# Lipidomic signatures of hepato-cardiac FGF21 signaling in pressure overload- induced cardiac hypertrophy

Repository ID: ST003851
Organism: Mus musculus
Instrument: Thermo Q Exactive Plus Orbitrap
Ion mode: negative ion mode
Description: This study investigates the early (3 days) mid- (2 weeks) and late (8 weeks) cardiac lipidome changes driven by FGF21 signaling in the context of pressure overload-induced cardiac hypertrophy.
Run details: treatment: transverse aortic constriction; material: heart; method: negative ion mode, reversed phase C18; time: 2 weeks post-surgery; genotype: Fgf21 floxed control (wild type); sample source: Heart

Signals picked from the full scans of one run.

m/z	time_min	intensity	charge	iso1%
363.029	10.84	6.6e4	-	-
1085.725	10.85	7.2e4	-	-
628.553	10.86	1.8e5	1	37
222.884	10.86	7.4e4	-	-
808.568	10.86	7.0e4	-	-
913.445	10.86	6.9e4	-	-
1246.710	10.87	1.9e5	-	-
1131.731	10.87	1.6e5	-	-
952.487	10.87	1.2e5	-	-
459.028	10.89	6.8e4	-	-
481.333	10.89	6.5e4	-	-
872.543	10.90	8.5e4	1	60
397.011	10.90	6.8e4	-	-
212.997	10.93	9.6e4	-	-
271.001	10.95	6.6e4	-	-
187.977	10.97	9.4e4	-	-
230.988	10.97	8.4e4	-	-
575.053	10.97	6.5e4	-	-
395.015	11.00	7.0e4	-	-
220.887	11.05	2.4e5	-	-
222.884	11.05	1.6e5	-	-
676.521	11.06	8.9e4	-	-
343.854	11.06	7.2e4	-	-
804.578	11.07	1.9e5	-	-
1236.804	11.07	1.3e5	1	50
894.625	11.08	3.0e5	1	53
704.525	11.09	1.1e5	1	42
341.858	11.10	2.0e5	-	-
1235.801	11.10	1.6e5	-	-
805.581	11.10	8.7e4	-	-
789.567	11.10	8.5e4	-	-
287.904	11.13	1.6e5	1	22
301.956	11.13	1.5e5	-	-
219.832	11.13	8.3e4	-	-
215.845	11.14	3.4e5	-	-
199.850	11.14	2.4e5	-	-
229.861	11.14	8.4e4	-	-
230.988	11.14	7.5e4	-	-
401.881	11.15	1.2e5	-	-
359.846	11.15	1.2e5	-	-
198.864	11.16	3.4e5	-	-
332.828	11.16	1.8e5	-	-
850.562	11.16	8.7e4	-	-
314.861	11.16	8.6e4	-	-
754.568	11.17	9.1e4	-	-
814.598	11.19	2.2e5	-	-
256.907	11.19	1.1e5	-	-
305.023	11.19	9.7e4	-	-
243.953	11.19	9.0e4	-	-
216.846	11.19	7.8e4	-	-
622.543	11.21	2.2e5	1	42
906.625	11.21	2.2e5	1	59
212.997	11.21	1.0e5	-	-
876.487	11.21	6.8e4	-	-
803.630	11.22	2.6e5	1	50
202.856	11.22	1.7e5	-	-
762.546	11.22	1.7e5	1	48
925.492	11.22	1.4e5	-	-
815.602	11.22	1.2e5	-	-
212.910	11.24	3.0e5	-	-
259.901	11.24	2.5e5	-	-
736.521	11.24	1.3e5	1	56
193.086	11.25	6.4e4	-	-
840.614	11.26	3.3e5	-	-
230.988	11.26	7.8e4	-	-
820.579	11.26	7.0e4	-	-
926.494	11.27	8.3e4	-	-
841.617	11.29	1.7e5	1	28
931.456	11.31	1.2e5	1	45
195.007	11.32	6.9e4	-	-
371.015	11.34	1.2e5	-	-
357.000	11.34	9.3e4	-	-
265.011	11.34	9.1e4	-	-
403.022	11.34	7.4e4	-	-
219.004	11.34	7.0e4	-	-
861.547	11.35	9.3e4	-	-
481.333	11.35	6.7e4	-	-
539.035	11.36	6.7e4	-	-
230.988	11.36	6.6e4	-	-
331.003	11.36	6.4e4	-	-
157.900	11.37	7.7e4	-	-
541.031	11.37	7.1e4	-	-
1089.416	11.37	7.0e4	-	-
860.544	11.38	1.6e5	-	-
1090.415	11.38	8.9e4	-	-
1494.091	11.38	7.5e4	-	-
847.618	11.38	6.5e4	-	-
800.455	11.39	3.1e5	1	57
940.487	11.39	2.8e5	-	-
212.997	11.39	9.7e4	-	-
849.458	11.40	1.6e5	-	-
161.912	11.40	7.8e4	-	-
866.629	11.41	1.1e5	1	63
890.486	11.41	7.1e4	-	-
633.559	11.41	6.7e4	-	-
527.015	11.41	6.5e4	-	-
1495.094	11.42	7.7e4	-	-
413.006	11.42	6.9e4	-	-
868.482	11.43	1.8e5	1	57
703.539	11.43	8.1e4	-	-
248.999	11.43	7.6e4	-	-
778.578	11.44	1.5e5	-	-
287.013	11.44	7.3e4	-	-
917.486	11.46	1.9e5	1	58
820.578	11.46	6.7e4	-	-
730.541	11.47	3.8e5	1	45
746.551	11.47	8.5e4	1	59
779.581	11.49	8.2e4	-	-
818.572	11.50	3.8e5	1	54
377.005	11.50	6.5e4	-	-
287.904	11.52	7.3e4	-	-
230.988	11.54	6.9e4	-	-
397.012	11.54	6.6e4	-	-
818.534	11.57	9.6e4	1	52
676.530	11.57	6.6e4	-	-
889.446	11.58	1.1e5	-	-
898.476	11.59	1.9e5	-	-
848.476	11.59	8.1e4	-	-
399.011	11.60	6.6e4	-	-
885.634	11.61	8.2e4	-	-
245.004	11.61	6.6e4	-	-
857.612	11.62	2.4e5	-	-
159.978	11.62	2.0e5	-	-
831.652	11.64	1.1e5	-	-
212.997	11.64	1.0e5	-	-
743.612	11.65	1.8e5	1	62
871.617	11.65	1.1e5	1	53
858.615	11.65	6.9e4	-	-
820.619	11.66	9.4e4	1	46
917.608	11.68	2.7e5	1	59
743.598	11.68	2.5e5	1	44
952.560	11.68	2.5e5	1	71
775.514	11.68	1.2e5	-	-
880.482	11.69	2.9e5	-	-
951.560	11.69	1.8e5	-	-
927.496	11.70	9.3e4	-	-
929.485	11.71	2.1e5	1	61
756.556	11.71	1.9e5	-	-
793.600	11.71	1.1e5	-	-
881.485	11.72	1.4e5	-	-
924.493	11.72	9.2e4	-	-
827.621	11.73	2.0e5	1	64
889.492	11.73	7.1e4	-	-
245.004	11.74	8.1e4	-	-
303.008	11.76	7.7e4	-	-
212.997	11.78	1.0e5	-	-
230.988	11.78	8.2e4	-	-
962.680	11.79	7.9e4	1	52
764.561	11.79	6.6e4	-	-
802.578	11.80	1.3e5	-	-
788.562	11.82	3.0e5	1	56
220.887	11.83	2.4e5	-	-
611.034	11.83	7.6e4	-	-
920.571	11.85	9.4e4	1	73
746.572	11.85	7.7e4	-	-
314.861	11.85	7.3e4	-	-
258.901	11.86	1.6e5	-	-
633.037	11.87	7.8e4	-	-
245.004	11.87	7.8e4	-	-
874.580	11.87	6.9e4	-	-
343.853	11.88	1.2e5	-	-
201.858	11.88	1.2e5	-	-
395.015	11.88	7.9e4	-	-
271.001	11.88	7.3e4	-	-
215.845	11.88	7.3e4	-	-
809.602	11.89	2.6e5	1	26
955.523	11.89	2.0e5	1	50
182.986	11.89	6.6e4	-	-
954.524	11.90	1.0e5	-	-
332.827	11.90	8.6e4	-	-
341.858	11.91	2.9e5	-	-
241.010	11.91	1.5e5	-	-
264.991	11.94	7.7e4	-	-
401.042	11.94	6.7e4	-	-
449.024	11.95	6.8e4	-	-
909.645	11.96	9.1e4	1	36
222.884	11.97	1.4e5	-	-
795.576	11.97	8.1e4	-	-
154.991	11.99	8.2e4	-	-
331.003	11.99	6.9e4	-	-
340.860	12.00	1.5e5	-	-
197.002	12.00	9.1e4	-	-
794.573	12.01	1.3e5	-	-
289.012	12.01	8.3e4	-	-
249.016	12.02	6.8e4	-	-
212.997	12.03	9.7e4	-	-
511.040	12.03	9.0e4	-	-
355.020	12.04	1.7e5	-	-
369.036	12.04	9.7e4	-	-
401.006	12.04	9.5e4	-	-
551.034	12.04	8.2e4	-	-
433.049	12.04	7.0e4	-	-
547.022	12.05	8.9e4	-	-
245.004	12.05	8.4e4	-	-
298.996	12.05	8.1e4	-	-
281.006	12.05	7.3e4	-	-
1004.591	12.06	1.0e5	-	-
183.006	12.06	7.4e4	-	-
259.001	12.08	1.8e5	-	-
173.925	12.09	1.7e5	-	-
